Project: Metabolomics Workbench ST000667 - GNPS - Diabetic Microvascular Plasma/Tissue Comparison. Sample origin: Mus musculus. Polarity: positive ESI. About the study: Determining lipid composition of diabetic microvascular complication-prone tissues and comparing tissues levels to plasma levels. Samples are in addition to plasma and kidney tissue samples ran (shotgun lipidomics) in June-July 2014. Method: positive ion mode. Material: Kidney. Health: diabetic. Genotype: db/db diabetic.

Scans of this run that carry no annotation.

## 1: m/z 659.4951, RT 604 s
M/Z  Height
95.0842  5
109.1043  2
177.1724  2
197.0813  20
237.1128  2
245.2274  1
327.3035  4
549.4174  1
641.4943  6
659.5031  100

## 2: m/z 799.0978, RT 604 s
M/Z  Height
217.0180  56
235.0318  1
393.0357  2
411.0454  100
587.0638  3
605.0731  32
659.6528  2
725.6860  3
725.7082  2
799.0986  15

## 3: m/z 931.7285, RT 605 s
M/Z  Height
69.0471  8
262.2551  5
263.2528  2
263.2638  2
573.5638  1
573.5989  2
584.5745  1
585.5707  1
601.5201  1
602.5825  12
602.6063  3
603.5855  25
773.6544  1
849.7012  10
852.5381  1
873.7098  1
914.7572  1
931.7183  100

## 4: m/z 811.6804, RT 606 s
M/Z  Height
59.0633  2
184.0738  5
212.0774  1
555.4315  1
626.5093  1
626.5277  1
752.5992  1
752.6393  1
753.6394  27
778.5988  1
794.6096  1
811.6711  100

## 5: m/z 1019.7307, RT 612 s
M/Z  Height
217.0164  4
523.4661  2
783.7398  1
783.7700  6
825.6860  100
825.8104  6
852.7092  8
855.6936  1
951.7291  3
959.6942  2
1019.7391  15

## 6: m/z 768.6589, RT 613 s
M/Z  Height
81.0710  1
109.1009  3
123.1150  2
149.1318  2
151.0757  19
163.1486  2
177.1637  1
184.0737  2
189.1648  1
191.1072  2
203.1815  2
219.2084  1
231.1354  2
259.1631  1
259.2381  1
267.2707  1
271.2361  2
273.1999  1
285.2590  2
287.2002  2
330.2923  3
339.2902  1
341.3072  14
355.2866  2
467.4098  2
482.3438  2
495.4347  8
495.4544  1
523.4711  10
551.5101  3
627.5321  100
708.3618  2
751.6143  2
751.6488  10
766.1847  1
768.6605  96

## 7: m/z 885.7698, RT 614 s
M/Z  Height
262.2541  1
263.2319  1
562.4882  2
563.5009  1
575.5143  2
579.8264  2
580.8257  35
581.8306  28
585.4911  4
586.4908  4
587.5007  6
588.4857  3
588.5107  7
589.5143  4
590.5238  7
595.4537  2
597.4791  3
598.4871  4
599.5000  4
600.5027  8
601.5270  2
602.5096  2
604.5264  1
612.5067  2
612.8831  21
613.8853  13
614.5233  3
614.8900  2
623.5046  2
850.7344  2
867.8052  3
867.8282  6
867.8799  2
868.7419  17
877.7235  23
885.7672  100

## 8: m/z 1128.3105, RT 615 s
M/Z  Height
195.0388  1
196.0439  1
221.0890  3
280.1030  1
281.0337  1
281.0538  4
295.1063  1
299.0578  1
341.0242  1
355.0674  13
369.1301  2
429.0887  14
475.0027  1
503.1005  2
577.1325  1
651.1243  1
846.7466  2
877.6806  1
877.7141  2
1067.7240  1
1069.9073  1
1069.9349  2
1069.9673  3
1095.2389  2
1101.9172  5
1110.9227  2
1111.2797  2
1111.3151  2
1128.3075  100

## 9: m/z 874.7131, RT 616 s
M/Z  Height
245.2261  1
263.2358  3
264.2399  3
265.2469  2
313.2730  1
314.2749  1
338.2756  1
573.4844  12
574.4877  39
575.4955  68
576.5032  100
577.5068  97
578.5191  7
579.5228  7
599.5004  15
600.5043  51
601.5088  64
602.5187  34
603.5220  40
604.5353  1
605.5455  1
689.6369  1
839.7267  7
856.7393  5
857.7429  53
871.9560  3

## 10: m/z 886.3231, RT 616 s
M/Z  Height
339.2842  1
564.4960  2
574.4906  4
575.4971  7
576.5018  9
577.5121  9
579.5201  2
579.8220  2
580.8246  9
581.8322  100
582.8343  9
583.8418  1
599.5131  2
600.5051  5
601.5105  5
602.5200  4
603.5267  4
612.5079  2
612.8837  4
613.8896  46
614.8912  5
629.6010  3
867.8323  4
868.7465  3
883.4492  2

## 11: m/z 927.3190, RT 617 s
M/Z  Height
59.0637  7
123.1181  2
175.1451  1
191.1763  2
245.2244  4
247.2409  4
263.2337  5
265.2552  4
319.2584  3
337.2762  4
339.2789  7
525.4637  3
527.4915  2
553.4991  3
575.5005  2
577.5168  2
579.5314  6
599.5023  82
601.5163  100
602.5374  3
603.5240  4
603.5378  5
603.5499  2
615.4917  2
625.5057  4
627.5270  3
629.5094  3
645.5196  3
669.4753  3
863.7332  2
878.9220  4
881.7556  25
881.7879  9
898.7902  2
909.7906  2
927.3277  76

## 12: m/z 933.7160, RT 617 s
M/Z  Height
252.2642  1
264.2656  9
265.2765  5
282.2763  2
283.2838  1
575.5811  2
587.6047  2
604.6039  17
605.6025  50
624.5001  1
791.4611  3
817.7657  3
851.7051  99
916.7554  1
928.7197  9
928.7542  7
933.7228  100
